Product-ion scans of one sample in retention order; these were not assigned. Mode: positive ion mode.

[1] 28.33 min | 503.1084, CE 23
73.0694 34
93.9149 33
102.9276 36
149.0448 48
213.8571 43
232.0608 32
281.0520 53
299.0628 82
415.0364 100
479.8865 45
503.1087 46

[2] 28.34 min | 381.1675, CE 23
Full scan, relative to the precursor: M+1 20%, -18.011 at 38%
110.8899 5
142.9998 5
202.0660 9
202.0889 9
228.9628 9
318.1790 6
334.4078 6
381.1673 100

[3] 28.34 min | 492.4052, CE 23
55.9826 86
85.9741 76
102.9356 81
228.9613 100
485.3376 84

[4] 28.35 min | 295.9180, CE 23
51.6950 89
54.2279 86
57.3749 77
57.6060 99
77.7362 85
89.5111 95
105.3214 100
111.2620 79
114.1733 85
138.7092 96
194.7627 97

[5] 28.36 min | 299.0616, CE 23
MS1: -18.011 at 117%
173.8788 47
202.0658 100
299.0623 85

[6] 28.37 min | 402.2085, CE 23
64.0367 82
148.9312 76
235.2573 81
241.1021 100
333.3698 98
362.1206 87

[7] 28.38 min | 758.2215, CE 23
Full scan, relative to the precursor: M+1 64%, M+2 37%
149.0453 8
167.0556 10
221.0848 12
228.9629 7
239.0948 11
281.0507 39
295.1035 9
299.0617 100
341.0195 14
355.0700 41
359.0278 37
415.0370 33
429.0891 55
503.1069 42
510.2830 5
758.2207 10

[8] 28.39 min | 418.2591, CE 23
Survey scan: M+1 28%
69.0142 43
88.9786 48
154.8212 49
202.0656 100
228.9653 52
239.8741 44
371.0779 49

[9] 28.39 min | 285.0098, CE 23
105.0298 90
204.0134 100
227.2141 88
268.9778 96

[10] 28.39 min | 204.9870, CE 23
52.0509 11
57.0368 13
88.9780 28
96.9435 11
109.9442 10
121.0300 11
173.1364 9
201.0003 10
204.9871 100

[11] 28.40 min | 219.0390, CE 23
63.9197 18
88.9779 27
164.0430 24
219.0386 100

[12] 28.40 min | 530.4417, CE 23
76.9173 47
128.0221 63
136.9565 48
152.9940 54
202.0890 100
249.8781 47
287.2562 52
364.6570 51
527.9911 56

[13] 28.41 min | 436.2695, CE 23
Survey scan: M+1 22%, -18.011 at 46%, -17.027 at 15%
88.9778 100
110.1014 74
341.1952 58
351.1881 57
364.9798 65
380.1587 67

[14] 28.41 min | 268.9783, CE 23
67.0642 80
101.0554 94
131.8303 92
152.1877 100
225.0886 93
228.9719 90
260.3176 86

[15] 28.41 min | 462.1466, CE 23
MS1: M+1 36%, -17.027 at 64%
59.0542 29
138.9317 24
222.0482 24
223.2012 28
228.9586 100
228.9746 77

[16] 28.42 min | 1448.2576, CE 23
202.0888 100
219.1372 50
327.9400 56
350.0016 59
388.1348 65

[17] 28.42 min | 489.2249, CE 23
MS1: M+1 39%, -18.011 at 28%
84.3702 7
94.3447 7
130.8345 8
145.7077 8
153.2276 7
181.6219 8
400.9848 10
489.2256 100

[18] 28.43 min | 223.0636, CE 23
58.7564 26
68.2966 23
77.7313 23
97.2922 26
98.1031 24
114.6496 25
127.2582 26
129.5557 24
151.5595 25
223.0639 100

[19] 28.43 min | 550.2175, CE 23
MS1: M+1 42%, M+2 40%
65.0900 100
95.9602 87
100.9837 91
139.1402 93
155.0553 84
351.0653 87
419.3740 92

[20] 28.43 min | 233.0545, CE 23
88.9782 12
96.0721 12
228.9726 16
233.0544 100

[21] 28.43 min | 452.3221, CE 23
65.0163 52
65.0565 54
88.9783 100
156.1979 59
228.9639 79
449.3011 58

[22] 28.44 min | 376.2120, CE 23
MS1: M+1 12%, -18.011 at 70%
65.9763 33
68.9212 35
71.0485 30
82.9636 33
88.9780 40
194.1070 37
228.9683 100
235.1494 33
275.9915 34
359.8550 32

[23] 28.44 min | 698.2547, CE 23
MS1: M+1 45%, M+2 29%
80.9480 52
202.0889 91
228.9658 100
339.4022 44
353.2404 47
369.1192 61

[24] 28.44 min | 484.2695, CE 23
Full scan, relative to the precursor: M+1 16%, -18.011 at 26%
228.9661 100
235.0448 67
297.1568 53
313.2709 52
482.5563 78

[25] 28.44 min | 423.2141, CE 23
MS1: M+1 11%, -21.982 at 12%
56.0339 10
65.9486 12
116.9978 10
125.9310 10
222.0353 13
228.7656 11
228.9604 18
423.2141 100

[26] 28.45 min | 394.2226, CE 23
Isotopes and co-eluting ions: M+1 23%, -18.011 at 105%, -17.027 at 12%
112.8541 69
130.1527 61
228.9627 100
245.1324 77
349.7702 56
371.2935 58

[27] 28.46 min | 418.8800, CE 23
228.9602 100
228.9729 84
235.9196 47
332.0798 45
377.1797 48
385.1343 46
405.3394 47

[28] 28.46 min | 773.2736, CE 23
88.9786 53
184.2026 53
202.0889 100
223.1628 55
311.8671 48
312.2225 50
314.6729 52
389.4441 49
686.9745 49

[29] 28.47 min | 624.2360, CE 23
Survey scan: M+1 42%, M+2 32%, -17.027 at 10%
75.0463 52
202.0889 100
228.1051 48
256.7145 43
306.1185 48
394.7521 50
483.1161 58
524.0361 53

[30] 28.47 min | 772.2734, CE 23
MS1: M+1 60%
228.9559 48
228.9712 100
273.8741 19
292.0485 21
386.8684 18
663.5109 18

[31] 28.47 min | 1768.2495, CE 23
154.3746 84
165.2109 96
228.9632 83
316.0785 77
352.3255 93
376.7257 78
376.7554 100
516.5085 94
639.1521 73
954.4454 87
1490.5093 84
1533.8896 94

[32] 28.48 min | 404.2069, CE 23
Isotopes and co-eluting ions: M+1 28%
54.9607 30
64.8906 29
72.9470 27
77.9447 30
84.1097 27
228.9701 100
323.8740 32
390.1559 26

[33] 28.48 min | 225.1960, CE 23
76.8902 16
98.0361 14
225.1960 100

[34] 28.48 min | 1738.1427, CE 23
176.7437 87
182.0014 79
196.1439 83
197.0095 78
215.0055 85
220.2927 76
262.4355 81
398.0741 77
421.7678 86
494.2270 79
595.2244 87
710.5228 81
1316.9138 100
1385.3525 90
1691.1512 94

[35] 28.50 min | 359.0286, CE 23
51.4621 100
54.8247 89
58.2385 83
61.7557 95
257.6528 86

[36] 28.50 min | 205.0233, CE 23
88.9782 14
130.0434 9
205.0230 100

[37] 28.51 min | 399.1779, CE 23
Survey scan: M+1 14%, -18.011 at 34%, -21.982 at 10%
73.8735 2
86.0664 2
88.0057 2
113.0078 2
117.0121 2
140.8558 2
164.9334 2
202.0658 3
228.9618 3
287.3385 2
399.1776 100

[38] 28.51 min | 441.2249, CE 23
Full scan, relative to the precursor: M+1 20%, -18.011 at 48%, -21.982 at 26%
68.0479 5
94.9257 4
119.0300 5
202.8726 4
204.8896 4
290.8952 4
312.3447 5
441.2244 100

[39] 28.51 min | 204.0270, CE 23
70.9046 10
115.8548 11
202.0658 17
204.0268 100

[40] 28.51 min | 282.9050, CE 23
52.8700 100
57.4101 90
58.6685 75
67.5399 83
70.9063 70
86.4305 79
92.3413 82
116.0992 98
129.4095 81

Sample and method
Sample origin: Homo sapiens
MS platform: Thermo Orbitrap Exploris 240
Sample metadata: time: 24 hours post infection; strain: HFF-hTERT fibroblasts; material: cultured fibroblast cells; treatment: mock infection; chromatography: Reversed phase; Phenomenex Kinetex C18 (100 x 2.1mm,2.6um)
Data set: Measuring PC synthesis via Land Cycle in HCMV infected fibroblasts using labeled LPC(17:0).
